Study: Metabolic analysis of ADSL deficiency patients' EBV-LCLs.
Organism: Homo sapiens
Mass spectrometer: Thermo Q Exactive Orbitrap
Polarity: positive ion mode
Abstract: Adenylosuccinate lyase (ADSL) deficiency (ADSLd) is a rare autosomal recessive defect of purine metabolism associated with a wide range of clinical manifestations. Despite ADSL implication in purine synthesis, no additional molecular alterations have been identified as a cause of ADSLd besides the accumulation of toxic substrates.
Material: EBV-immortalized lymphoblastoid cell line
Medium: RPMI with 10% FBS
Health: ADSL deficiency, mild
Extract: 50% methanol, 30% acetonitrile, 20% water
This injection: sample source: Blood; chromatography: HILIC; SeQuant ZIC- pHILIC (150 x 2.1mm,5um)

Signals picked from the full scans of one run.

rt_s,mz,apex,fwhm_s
156,199.108,2.6e5,9
156,226.129,2.1e5,5
156,153.066,1.8e5,8
156,112.076,1.7e5,10
156,159.113,1.6e5,10
156,80.049,1.5e5,74
156,218.102,1.5e5,9
156,192.123,1.5e5,4
156,131.082,1.4e5,15
156,299.160,1.0e5,14
156,537.166,9.5e4,107
157,126.066,6.4e5,6
157,156.102,5.2e5,13
157,174.112,3.1e5,13
157,124.039,1.8e5,9
157,169.061,1.5e5,10
157,139.075,1.4e5,10
157,153.102,1.1e5,15
157,320.243,1.0e5,33
157,242.113,7.9e4,9
158,124.076,2.4e5,11
158,206.118,2.3e5,9
158,97.991,1.0e5,39
158,158.096,9.1e4,46
159,168.069,2.2e5,20
159,312.362,9.4e4,11
159,261.160,8.8e4,9
161,134.081,4.0e5,9
161,332.331,2.0e5,16
161,106.086,1.9e5,8
161,200.201,1.1e5,28
161,155.118,8.8e4,11
162,98.984,2.9e5,21
162,134.060,2.1e5,10
162,194.102,1.2e5,10
163,430.389,1.9e5,18
163,212.087,8.8e4,9
163,252.109,7.9e4,9
164,115.050,1.2e5,8
164,190.957,8.4e4,16
167,244.154,2.3e5,14
167,266.139,8.9e4,10
167,370.368,7.9e4,18
168,284.331,2.0e5,20
168,113.071,1.6e5,25
168,152.047,1.4e5,39
168,200.055,9.9e4,18
169,128.071,3.0e5,61
169,236.113,1.4e5,13
169,453.187,8.1e4,9
169,546.488,7.9e4,46
171,146.081,6.3e5,35
171,168.946,3.4e5,61
171,305.303,1.6e5,25
171,222.122,1.5e5,27
171,264.082,8.8e4,22
171,146.165,7.9e4,33
172,85.027,1.2e5,6
172,140.071,1.1e5,24
173,232.118,3.4e5,5
173,402.358,3.1e5,28
173,232.193,1.6e5,9
173,232.187,1.5e5,5
173,176.038,1.3e5,25
173,103.087,1.1e5,20
173,212.064,8.7e4,18
174,173.081,1.9e5,15
174,360.047,1.1e5,87
174,224.186,8.7e4,10
174,105.954,8.2e4,19
176,245.113,4.9e5,11
176,233.152,2.6e5,11
176,277.139,1.9e5,13
176,191.049,8.0e4,19
177,358.050,1.1e5,44
178,304.300,6.3e5,29
180,98.984,2.5e5,13
180,274.910,1.6e5,57
180,416.212,1.1e5,23
180,318.900,1.0e5,51
180,174.992,8.8e4,90
181,243.103,2.3e5,20
181,220.129,9.8e4,5
181,355.368,9.3e4,20
181,124.076,7.9e4,5
182,198.087,7.9e5,24
182,132.066,4.8e5,27
182,227.103,3.4e5,13
182,142.086,3.0e5,34
182,180.066,1.8e5,22
182,115.123,1.3e5,27
182,229.141,1.1e5,14
183,165.076,1.2e5,20
183,212.033,8.9e4,51
185,187.058,1.8e5,23
185,112.039,1.0e5,6
185,143.118,9.2e4,42
186,90.055,1.8e5,27
186,167.082,1.7e5,57
186,168.066,1.6e5,14
186,199.091,9.9e4,23
187,156.066,3.1e5,24
187,445.165,1.1e5,47
187,353.116,1.0e5,27
187,137.046,8.3e4,11
188,251.078,1.5e5,10
188,178.107,1.5e5,20
190,182.102,1.2e5,25
190,196.058,8.6e4,6
191,160.097,3.7e5,33
191,479.192,2.0e5,11
191,269.101,1.6e5,9
191,296.051,1.3e5,66
191,208.097,8.9e4,25
191,205.119,7.9e4,23
192,245.095,2.0e5,23
192,186.124,1.3e5,56
192,262.144,7.9e4,18
193,332.999,1.4e5,114
193,256.059,1.3e5,62
193,258.108,1.2e5,11
195,162.076,3.3e5,33
195,276.196,1.7e5,106
196,139.050,1.7e5,35
197,112.051,1.7e5,23
197,159.076,1.6e5,18
197,222.134,1.0e5,23
199,127.050,8.8e5,25
199,239.089,1.0e5,28
199,309.204,9.8e4,30
199,197.117,9.6e4,56
199,208.064,8.6e4,21
200,215.139,2.6e5,16
200,174.076,2.5e5,24
201,96.044,2.4e5,13
201,258.170,1.5e5,13
201,142.123,1.1e5,44
201,187.999,9.2e4,47
202,223.169,9.3e4,85
204,114.061,1.6e5,9
204,296.918,1.1e5,58
205,148.060,4.4e5,11
205,215.125,3.2e5,24
205,201.087,1.9e5,14
205,372.186,1.2e5,28
206,114.055,2.8e5,20
206,212.127,1.2e5,20
206,210.113,8.0e4,67
206,126.066,8.0e4,24
207,228.269,8.0e5,38
207,173.092,4.9e5,16
207,168.066,2.0e5,25
207,352.198,1.5e5,11
207,209.154,8.2e4,14
207,442.064,7.9e4,11
209,203.103,5.6e5,25
209,115.063,5.0e5,13
209,177.075,3.3e5,14
209,325.154,3.2e5,14
209,152.022,2.0e5,11
209,249.107,1.8e5,10
209,146.118,1.7e5,16
209,137.069,1.5e5,10
209,155.093,1.3e5,9
209,219.136,1.2e5,9
209,395.356,1.0e5,49
209,275.258,9.8e4,62
209,440.067,8.4e4,8
210,115.087,3.2e5,11
210,159.065,8.3e4,19
211,333.189,9.3e4,25
211,137.046,9.3e4,10
212,235.129,7.6e5,13
212,220.143,2.1e5,13
212,139.050,1.1e5,8
214,166.072,7.2e5,13
214,297.165,2.3e5,14
214,117.066,1.1e5,50
214,237.170,1.0e5,44
214,138.091,9.7e4,9
215,158.118,6.7e5,16
215,229.155,3.1e5,14
215,98.984,2.9e5,43
216,210.134,4.2e5,14
216,188.035,1.2e5,11
217,189.073,4.1e5,14
217,139.050,1.6e5,16
217,145.061,1.5e5,11
217,183.077,1.4e5,30
217,147.113,1.3e5,16
217,273.134,8.6e4,57
219,273.167,3.9e5,8
219,150.076,2.3e5,11
219,175.108,2.0e5,16
219,229.141,1.7e5,10
219,257.136,8.8e4,10
220,245.113,4.1e5,15
220,250.043,1.3e5,15
221,103.054,3.3e5,18
221,178.086,2.3e5,20
221,186.076,2.2e5,54
221,118.065,2.0e5,19
221,212.084,1.9e5,71
221,227.139,1.7e5,40
221,159.076,1.7e5,16
221,144.081,1.3e5,15
221,190.086,1.3e5,18
221,265.139,9.5e4,15
223,159.113,1.1e5,20
223,107.967,9.0e4,21
223,131.049,8.8e4,10
224,125.090,6.5e5,66
225,207.113,3.2e5,18
225,210.050,1.7e5,16
225,242.284,1.3e5,30
225,149.060,1.0e5,16
226,206.102,9.1e4,20
226,172.170,8.1e4,47
226,236.113,7.9e4,42
228,140.071,1.3e5,15
228,105.954,8.2e4,16
229,342.202,1.2e5,50
229,204.113,1.1e5,21
229,212.127,9.9e4,18
230,258.991,1.2e5,14
230,190.050,1.2e5,25
230,248.160,1.0e5,16
231,406.203,1.4e5,49
233,139.098,3.2e5,18
233,212.106,1.8e5,93
235,275.104,2.4e5,53
235,240.109,1.7e5,20
235,111.044,1.1e5,104
235,302.147,1.0e5,33
235,117.091,9.7e4,82
236,241.079,7.2e5,29
236,235.080,4.2e5,54
236,193.095,2.7e5,37
236,200.054,2.5e5,14
236,261.088,2.3e5,25
236,84.044,1.8e5,30
236,229.079,1.8e5,14
236,198.088,1.8e5,25
236,212.063,9.2e4,8
236,347.020,9.0e4,19
238,261.121,6.6e5,47
238,212.103,1.7e5,66
238,401.248,9.8e4,30
239,212.085,2.0e5,48
239,214.006,1.9e5,34
239,242.158,1.4e5,71
239,184.061,1.2e5,28
239,175.002,9.0e4,11
240,325.038,4.4e5,28
240,385.102,2.8e5,26
240,215.040,1.5e5,26
240,187.071,8.9e4,25
240,145.134,8.8e4,13
241,195.996,3.0e5,32
241,298.083,1.3e5,15
241,155.107,8.5e4,30
243,216.066,6.7e5,45
243,105.074,2.9e5,226
243,279.978,1.5e5,30
243,149.100,8.3e4,38
244,152.071,5.8e5,16
244,262.165,3.3e5,19
244,536.126,8.5e4,10
245,303.056,1.9e5,26
245,74.060,8.1e4,28
247,98.984,2.7e5,18
247,145.105,1.0e5,13
248,187.108,5.3e5,40
248,76.076,2.1e5,20
248,455.188,1.5e5,14
248,226.180,8.1e4,14
249,250.080,8.9e5,15
249,234.145,6.6e5,16
249,201.124,2.4e5,34
249,197.092,1.0e5,20
249,179.049,9.1e4,10
249,183.113,9.0e4,15
249,126.066,7.9e4,29
250,119.090,8.9e5,14
250,164.092,6.1e5,15
250,208.118,4.4e5,28
250,174.014,3.5e5,29
250,225.123,1.2e5,28
250,182.118,1.0e5,7
250,215.094,1.0e5,57
250,337.177,1.0e5,18
250,611.184,9.8e4,49
250,461.167,9.2e4,15
250,244.079,8.2e4,18
250,266.054,8.2e4,11
251,132.096,2.4e5,8
253,514.312,1.3e5,14
253,172.110,8.8e4,58
253,117.102,8.7e4,15
254,250.051,5.4e5,54
254,146.081,4.8e5,18
254,211.069,3.8e5,27
254,445.165,2.5e5,72
254,217.118,2.5e5,37
254,212.086,1.6e5,33
254,174.132,1.2e5,13
255,370.234,4.5e5,15
255,161.092,3.4e5,19
255,214.099,2.5e5,50
255,335.158,2.2e5,61
255,249.108,1.6e5,27
255,328.160,1.4e5,10
255,343.189,1.4e5,10
255,107.060,1.0e5,20
255,202.071,1.0e5,33
255,189.109,8.9e4,8
255,101.074,8.3e4,26
255,786.598,8.1e4,16
255,247.129,7.9e4,25
257,195.088,2.6e5,54
257,133.099,2.0e5,14
257,196.080,1.5e5,47
257,228.084,1.1e5,14
257,211.144,1.0e5,24
257,212.109,1.0e5,13
258,204.096,3.5e5,5
258,132.106,2.7e5,16
258,236.073,2.5e5,49
258,106.050,2.4e5,22
258,132.088,2.3e5,11
258,458.103,2.2e5,20
258,460.099,2.0e5,21
258,298.097,1.4e5,33
258,97.991,9.6e4,19
258,212.065,9.4e4,16
259,205.120,3.4e5,6
259,139.050,1.9e5,33
259,222.170,1.3e5,13
259,282.030,1.2e5,11
259,288.253,1.1e5,18
259,98.071,8.0e4,11
260,106.086,4.9e5,16
260,129.102,4.8e5,23
260,148.060,4.0e5,22
260,141.066,3.0e5,29
260,204.041,2.8e5,10
260,87.100,2.5e5,13
260,176.066,2.5e5,11
260,95.024,1.5e5,6
260,180.077,1.5e5,17
260,132.060,1.1e5,14
260,204.170,9.4e4,11
262,204.107,3.7e5,16
262,315.158,2.6e5,32
262,85.027,2.2e5,9
262,256.175,1.3e5,16
262,115.075,1.1e5,9
262,365.207,1.0e5,15
263,216.059,2.9e5,18
263,204.103,1.9e5,16
263,204.144,1.6e5,13
263,175.071,1.3e5,9
263,120.066,1.1e5,14
264,163.079,2.8e5,19
264,200.173,2.0e5,143
264,204.159,1.9e5,8
264,94.065,1.8e5,29
264,537.165,1.3e5,16
265,209.092,3.8e5,18
265,192.024,2.9e5,27
265,85.028,2.5e5,8
265,85.028,2.5e5,11
265,107.070,1.2e5,15
265,395.356,1.2e5,9
267,125.090,6.7e5,61
267,157.061,5.1e5,29
267,145.050,3.5e5,15
267,172.060,2.2e5,20
267,155.081,1.7e5,6
267,101.107,1.3e5,8
268,205.121,5.1e5,11
268,139.018,4.3e5,124
268,105.042,3.0e5,59
268,215.125,2.7e5,15
268,147.984,1.9e5,8
268,129.066,1.9e5,64
268,216.098,1.8e5,13
268,288.225,1.6e5,18
268,168.066,1.5e5,5
268,198.185,1.5e5,5
268,115.095,1.4e5,9
268,338.160,1.4e5,10
268,300.180,1.2e5,20
269,109.076,1.2e5,23
270,118.070,6.1e5,5
270,204.087,2.8e5,23
270,346.031,1.9e5,11
270,85.028,1.8e5,5
270,123.040,7.9e4,11
272,118.077,4.9e5,19
